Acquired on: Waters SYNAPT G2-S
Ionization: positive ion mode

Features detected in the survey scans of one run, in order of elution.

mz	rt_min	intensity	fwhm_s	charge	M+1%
336.835	9.80	4.1e2	32	-	-
384.749	9.80	3.1e2	56	-	-
402.356	9.80	3.1e2	41	-	-
489.190	9.80	2.7e2	100	-	-
200.863	9.86	1.9e3	76	-	-
383.276	9.86	1.1e3	25	-	-
481.311	9.86	9.3e2	25	-	-
224.029	9.86	7.4e2	107	-	-
353.264	9.86	7.0e2	36	-	-
252.876	9.86	6.8e2	73	-	-
285.131	9.86	5.8e2	107	-	-
160.096	9.86	5.4e2	80	-	-
488.782	9.86	5.1e2	36	-	-
399.251	9.86	4.9e2	28	-	-
167.080	9.86	4.6e2	23	-	-
245.135	9.86	4.1e2	123	-	-
151.097	9.86	3.6e2	60	-	-
153.066	9.86	3.3e2	188	-	-
361.146	9.94	1.6e3	255	-	-
257.136	9.94	1.2e3	243	-	-
268.850	9.94	7.5e2	65	-	-
368.776	9.94	7.3e2	36	-	-
350.254	9.94	4.1e2	80	-	-
350.270	9.94	4.0e2	41	-	-
313.162	9.94	3.8e2	84	-	-
472.810	9.94	3.5e2	92	-	-
725.295	9.94	3.4e2	36	-	-
206.876	9.94	3.3e2	28	-	-
273.167	10.00	2.1e3	243	-	-
187.126	10.00	1.6e3	116	-	-
199.180	10.00	1.3e3	81	-	-
315.177	10.00	7.1e2	135	-	-
289.126	10.00	6.9e2	65	-	-
336.837	10.00	5.7e2	60	-	-
255.119	10.00	5.3e2	51	-	-
137.071	10.00	5.1e2	104	-	-
280.097	10.00	4.9e2	96	-	-
305.156	10.00	4.6e2	45	-	-
157.084	10.00	3.4e2	140	-	-
199.095	10.00	2.4e2	68	-	-
164.118	10.06	6.9e2	228	-	-
178.123	10.06	5.0e2	140	-	-
135.003	10.06	3.6e2	248	-	-
504.752	10.06	3.6e2	48	-	-
177.138	10.06	3.0e2	23	-	-
404.825	10.06	2.8e2	25	-	-
181.134	10.06	2.3e2	23	-	-
215.125	10.14	2.6e3	248	-	-
230.143	10.14	8.3e2	152	-	-
301.162	10.14	7.2e2	120	-	-
337.104	10.14	6.6e2	148	-	-
239.089	10.14	5.8e2	88	-	-
153.102	10.14	5.2e2	87	-	-
259.115	10.14	4.4e2	109	-	-
221.163	10.14	4.2e2	64	-	-
262.180	10.14	3.4e2	28	-	-
577.249	10.14	2.7e2	41	-	-
361.305	10.14	2.3e2	33	-	-
269.209	10.14	1.7e2	23	-	-
317.120	10.19	2.7e3	248	-	-
201.073	10.19	1.0e3	152	-	-
284.295	10.19	8.8e2	35	-	-
215.089	10.19	7.4e2	76	-	-
136.022	10.19	6.1e2	91	-	-
331.209	10.19	5.7e2	137	-	-
427.339	10.19	5.3e2	23	-	-
284.822	10.19	4.4e2	40	-	-
194.128	10.19	4.0e2	56	-	-
536.164	10.19	2.8e2	61	-	-
202.135	10.19	2.0e2	33	-	-
504.843	10.19	2.0e2	28	-	-
383.313	10.27	1.0e3	21	-	-
247.167	10.27	5.9e2	101	-	-
178.097	10.27	4.5e2	48	-	-
289.153	10.27	4.0e2	135	-	-
250.869	10.27	3.6e2	79	-	-
166.120	10.27	3.1e2	64	-	-
373.219	10.27	1.9e2	31	-	-
495.337	10.33	2.2e3	23	-	-
174.128	10.33	1.1e3	247	-	-
271.188	10.33	8.0e2	187	-	-
193.132	10.33	4.5e2	149	-	-
188.120	10.33	4.1e2	28	-	-
135.092	10.33	3.9e2	176	-	-
489.194	10.33	3.4e2	113	-	-
480.834	10.33	1.9e2	28	-	-
273.094	10.41	2.0e3	252	1	20
218.108	10.41	6.4e2	252	-	-
229.068	10.41	6.0e2	129	-	-
151.123	10.41	5.6e2	148	-	-
201.111	10.41	4.8e2	230	-	-
562.793	10.41	4.1e2	33	-	-
639.257	10.41	3.7e2	25	-	-
258.138	10.41	2.6e2	56	-	-
305.099	10.41	2.6e2	31	-	-
339.285	10.47	7.7e2	28	-	-
332.332	10.47	5.3e2	120	-	-
174.103	10.47	4.0e2	69	-	-
436.853	10.47	3.3e2	40	-	-
134.096	10.47	3.0e2	36	-	-
448.885	10.47	2.2e2	60	-	-
524.358	10.52	2.3e3	15	-	-
213.110	10.52	1.1e3	115	-	-
350.265	10.52	4.4e2	44	-	-
287.147	10.52	3.2e2	68	-	-
164.128	10.52	3.2e2	118	-	-
430.391	10.52	2.9e2	48	-	-
342.862	10.52	2.6e2	36	-	-
634.870	10.52	1.8e2	48	-	-
245.099	10.60	1.2e3	96	-	-
167.118	10.60	4.6e2	89	-	-
240.003	10.60	4.1e2	40	-	-
294.938	10.60	3.6e2	80	-	-
587.248	10.60	3.5e2	48	-	-
232.170	10.60	3.2e2	31	-	-
182.191	10.60	3.1e2	151	-	-
207.124	10.60	3.0e2	71	-	-
362.151	10.60	2.8e2	28	-	-
366.239	10.60	2.4e2	84	-	-
229.156	10.60	2.3e2	28	-	-
182.058	10.66	1.1e3	240	-	-
382.316	10.66	6.8e2	148	-	-
230.251	10.66	4.2e2	20	-	-
190.133	10.66	3.7e2	128	-	-
631.774	10.66	2.2e2	21	-	-
100.076	10.66	2.1e2	39	-	-
553.378	10.74	1.6e3	13	-	-
405.172	10.74	1.1e3	115	-	-
148.112	10.74	9.9e2	180	-	-
213.146	10.74	9.6e2	104	-	-
187.095	10.74	7.3e2	81	-	-
465.172	10.74	5.6e2	135	-	-
227.125	10.74	4.8e2	75	-	-
165.139	10.74	4.6e2	48	-	-
244.924	10.74	4.1e2	136	-	-
305.157	10.74	3.8e2	75	-	-
138.055	10.74	3.6e2	124	-	-
241.177	10.74	3.6e2	28	-	-
380.902	10.74	2.9e2	23	-	-
361.238	10.74	2.5e2	64	-	-
417.115	10.74	2.4e2	28	-	-
165.047	10.74	2.2e2	43	-	-
399.247	10.74	2.2e2	39	-	-
179.064	10.79	1.7e3	223	-	-
109.076	10.79	1.0e3	199	-	-
402.357	10.79	3.4e2	69	-	-
114.091	10.79	3.0e2	39	-	-
251.125	10.79	2.9e2	71	-	-
352.101	10.79	2.9e2	36	-	-
245.116	10.79	2.8e2	48	-	-
299.147	10.79	2.8e2	28	-	-
740.748	10.79	2.7e2	39	-	-
136.075	10.79	2.2e2	24	-	-
454.828	10.79	1.9e2	51	-	-
236.166	10.87	6.5e2	76	-	-
329.191	10.87	4.1e2	72	-	-
313.233	10.87	3.2e2	23	-	-
259.151	10.87	3.1e2	49	-	-
435.168	10.87	2.8e2	119	-	-
202.133	10.87	2.7e2	23	-	-
126.111	10.87	2.6e2	63	-	-
256.264	10.87	2.2e2	59	-	-
126.078	10.87	1.8e2	20	-	-
218.129	10.87	1.8e2	44	-	-
195.124	10.93	3.5e2	100	-	-
391.156	10.93	3.1e2	48	-	-
189.052	10.93	2.8e2	41	-	-
181.096	10.93	2.7e2	31	-	-
175.123	10.93	2.7e2	71	-	-
243.083	10.93	2.3e2	23	-	-
457.270	10.99	2.7e3	20	1	30
441.296	10.99	2.1e3	28	-	-
582.398	10.99	1.4e3	12	-	-
233.078	10.99	8.5e2	148	-	-
179.117	10.99	3.8e2	24	-	-
240.006	10.99	3.4e2	36	-	-
234.893	10.99	2.9e2	75	-	-
401.139	10.99	2.6e2	44	-	-
177.103	10.99	2.0e2	39	-	-
572.832	10.99	1.9e2	28	-	-
150.103	11.07	9.0e2	179	-	-
139.098	11.07	5.1e2	147	-	-
421.316	11.07	2.8e2	64	-	-
637.242	11.07	2.6e2	44	-	-
121.040	11.07	2.2e2	28	-	-
261.130	11.12	8.9e2	183	-	-
367.153	11.12	5.2e2	24	-	-
383.126	11.12	4.9e2	24	-	-
302.078	11.12	3.9e2	39	-	-
566.887	11.12	3.4e2	103	-	-
152.022	11.12	3.4e2	92	-	-
173.107	11.12	3.1e2	63	-	-
259.093	11.12	3.0e2	64	-	-
234.161	11.12	2.6e2	20	-	-
166.950	11.12	2.5e2	36	-	-
401.144	11.12	2.2e2	31	-	-
817.667	11.12	2.1e2	33	-	-
383.319	11.12	1.5e2	33	-	-
598.837	11.20	6.9e2	36	-	-
250.867	11.20	3.4e2	72	-	-
141.984	11.20	2.3e2	47	-	-
208.111	11.20	2.1e2	48	-	-
266.842	11.20	2.1e2	75	-	-
438.855	11.20	1.7e2	36	-	-
289.125	11.26	7.6e2	184	-	-
611.920	11.26	6.7e2	12	-	-
650.847	11.26	4.9e2	84	-	-
724.778	11.26	3.5e2	64	-	-
152.082	11.26	3.2e2	135	-	-
509.200	11.26	3.2e2	72	-	-
328.884	11.26	3.0e2	47	-	-
188.117	11.26	2.8e2	41	-	-
565.229	11.26	2.5e2	52	-	-
400.216	11.26	2.5e2	41	-	-
533.218	11.26	2.1e2	60	-	-
558.084	11.26	1.8e2	20	-	-
232.145	11.26	1.7e2	28	-	-
421.146	11.34	8.6e2	235	-	-
405.175	11.34	6.1e2	36	-	-
180.113	11.34	6.0e2	100	-	-
216.127	11.34	6.0e2	51	-	-
347.130	11.34	5.2e2	88	-	-
766.753	11.34	5.0e2	136	-	-
163.123	11.34	4.2e2	160	-	-
734.811	11.34	4.1e2	39	-	-
276.873	11.34	3.2e2	39	-	-
126.067	11.34	3.0e2	47	-	-
150.977	11.34	2.9e2	160	-	-
207.123	11.34	2.5e2	28	-	-
124.076	11.34	2.5e2	87	-	-
181.072	11.34	2.4e2	56	-	-
355.286	11.39	3.0e2	80	-	-
269.135	11.39	2.3e2	23	-	-
179.154	11.39	2.0e2	39	-	-
140.070	11.39	1.8e2	36	-	-
207.151	11.45	4.0e2	31	-	-
141.066	11.45	3.0e2	36	-	-
255.122	11.45	2.9e2	28	-	-
165.139	11.45	2.9e2	111	-	-
178.098	11.45	2.7e2	28	-	-
192.150	11.45	1.8e2	60	-	-
108.950	11.45	1.4e2	15	-	-
333.152	11.53	5.7e2	83	-	-
199.095	11.53	3.2e2	75	-	-
251.125	11.53	2.6e2	39	-	-
100.075	11.53	1.8e2	20	-	-
337.105	11.59	5.0e2	103	-	-
559.089	11.59	2.8e2	60	-	-
350.253	11.59	2.8e2	56	-	-
441.105	11.59	2.7e2	23	-	-
162.128	11.59	1.8e2	41	-	-
750.780	11.67	6.1e2	99	-	-
354.283	11.67	5.3e2	49	-	-
485.301	11.67	5.0e2	23	-	-
206.129	11.67	3.2e2	41	-	-
259.153	11.67	2.5e2	59	-	-
172.113	11.67	2.4e2	41	-	-
163.086	11.67	1.8e2	41	-	-
373.120	11.72	1.0e3	44	-	-
802.794	11.72	3.4e2	90	-	-
549.194	11.72	3.4e2	95	-	-
182.129	11.72	2.7e2	68	-	-
204.149	11.72	2.6e2	39	-	-
393.297	11.72	2.4e2	21	-	-
327.228	11.72	2.1e2	52	-	-
385.291	11.72	2.1e2	39	-	-
145.986	11.72	1.9e2	67	-	-
389.094	11.80	5.9e2	28	-	-
188.119	11.80	4.7e2	36	-	-
371.124	11.80	4.0e2	20	-	-
166.951	11.80	3.0e2	99	-	-
241.177	11.80	2.7e2	39	-	-
759.219	11.80	2.5e2	36	-	-
261.072	11.80	2.3e2	56	-	-
121.076	11.80	2.1e2	28	-	-
708.810	11.80	2.0e2	44	-	-
259.902	11.80	2.0e2	31	-	-
232.810	11.80	1.7e2	32	-	-
293.172	11.80	1.5e2	24	-	-
357.146	11.86	8.9e2	47	-	-
175.098	11.86	2.9e2	90	-	-
245.133	11.86	2.8e2	31	-	-
401.139	11.86	2.4e2	23	-	-
285.128	11.86	2.3e2	23	-	-
159.100	11.86	1.6e2	43	-	-
333.094	11.91	1.2e3	223	-	-
779.149	11.91	9.6e2	24	-	-
780.151	11.91	7.7e2	23	-	-
781.148	11.91	6.8e2	28	1	38
758.220	11.91	4.2e2	15	2	52
329.192	11.91	3.7e2	79	-	-
355.281	11.91	3.3e2	87	-	-
127.086	11.91	3.2e2	147	-	-
231.099	11.91	2.5e2	59	-	-
362.152	11.91	2.3e2	56	-	-
700.772	11.91	2.1e2	28	-	-
493.224	11.91	2.1e2	16	-	-
189.138	11.91	1.6e2	39	-	-
139.123	11.99	5.6e2	239	-	-
220.111	11.99	4.6e2	87	-	-
150.091	11.99	2.9e2	111	-	-
329.155	11.99	2.1e2	92	-	-
113.071	11.99	1.9e2	35	-	-
302.079	12.05	3.5e2	44	-	-
245.116	12.05	3.3e2	77	-	-
609.259	12.05	2.9e2	20	-	-
350.266	12.05	2.6e2	36	-	-
167.089	12.05	2.0e2	72	-	-
190.109	12.13	3.4e2	115	-	-
164.107	12.13	3.2e2	108	-	-
255.976	12.13	2.0e2	75	-	-
147.092	12.19	4.0e2	235	-	-
214.112	12.19	2.4e2	20	-	-
259.079	12.19	2.4e2	95	-	-
302.924	12.19	2.4e2	28	-	-
192.911	12.19	2.4e2	36	-	-
143.959	12.19	2.1e2	24	-	-
289.068	12.26	9.4e2	51	-	-
255.119	12.26	4.1e2	43	-	-
366.241	12.26	2.5e2	60	-	-
520.823	12.26	2.4e2	23	-	-
461.139	12.26	2.3e2	59	-	-
122.071	12.26	2.2e2	43	-	-
245.137	12.32	5.1e2	75	-	-
290.847	12.32	3.3e2	28	-	-
378.123	12.32	3.0e2	47	-	-
181.096	12.32	2.9e2	24	-	-
294.937	12.32	2.6e2	75	-	-
164.081	12.32	2.0e2	36	-	-
810.736	12.32	1.8e2	24	-	-
271.152	12.38	8.0e2	67	-	-
430.916	12.38	3.9e2	47	-	-
156.080	12.38	3.0e2	23	-	-
400.216	12.38	3.0e2	68	-	-
817.669	12.38	2.6e2	20	-	-
271.183	12.38	2.6e2	39	-	-
333.334	12.38	2.3e2	24	-	-
163.087	12.38	2.1e2	41	-	-
183.113	12.38	1.5e2	28	-	-
199.181	12.46	1.3e3	69	-	-
335.124	12.46	5.7e2	67	-	-
141.103	12.46	2.7e2	39	-	-
126.087	12.46	2.7e2	64	-	-
373.218	12.46	2.2e2	23	-	-
184.111	12.46	2.0e2	35	-	-
104.072	12.46	2.0e2	75	-	-
239.088	12.51	4.7e2	97	-	-
194.129	12.51	4.6e2	43	-	-
366.140	12.51	3.2e2	116	-	-
124.076	12.51	2.5e2	20	-	-
180.067	12.51	2.3e2	28	-	-
159.092	12.51	1.8e2	36	-	-
136.112	12.59	6.9e2	228	-	-
787.580	12.59	4.8e2	35	-	-
373.122	12.59	3.6e2	28	-	-
373.222	12.59	2.5e2	24	-	-
261.076	12.59	1.9e2	39	-	-
252.122	12.59	1.7e2	28	-	-
431.236	12.59	1.7e2	36	-	-
761.567	12.65	3.8e2	41	-	-
479.850	12.65	3.7e2	28	-	-
138.103	12.73	1.3e3	223	-	-
176.118	12.73	7.6e2	92	-	-
598.838	12.73	6.2e2	28	-	-
175.131	12.73	5.8e2	15	-	-
666.816	12.73	5.5e2	68	-	-
286.951	12.73	3.4e2	83	-	-
352.099	12.73	3.0e2	49	-	-
143.959	12.73	2.1e2	24	-	-
123.092	12.78	1.7e3	235	-	-
158.097	12.78	8.1e2	227	-	-
153.114	12.78	4.3e2	220	-	-
216.125	12.78	3.3e2	28	-	-
155.154	12.78	3.2e2	67	-	-
166.133	12.78	3.2e2	195	-	-
285.131	12.78	3.1e2	71	-	-
140.069	12.78	2.9e2	51	-	-
114.091	12.78	2.8e2	79	-	-
177.139	12.78	2.4e2	31	-	-
111.067	12.78	2.4e2	28	-	-
334.097	12.78	2.3e2	28	-	-
100.076	12.78	2.1e2	41	-	-
137.107	12.84	1.1e3	228	-	-
530.842	12.84	6.3e2	31	-	-
354.285	12.84	6.3e2	88	-	-
236.168	12.84	4.4e2	87	-	-
167.081	12.84	3.4e2	23	-	-
262.181	12.84	3.1e2	111	-	-
121.076	12.84	2.7e2	41	-	-
181.134	12.84	2.6e2	64	-	-
152.118	12.92	7.7e2	235	-	-
190.134	12.92	5.4e2	83	-	-
467.205	12.92	4.6e2	20	-	-
356.190	12.92	3.0e2	79	-	-
461.142	12.92	2.3e2	33	-	-
230.248	12.98	7.1e2	92	-	-
381.108	12.98	7.0e2	28	-	-
483.177	12.98	5.7e2	24	-	-
175.133	12.98	5.1e2	43	-	-
803.644	12.98	2.2e2	21	-	-
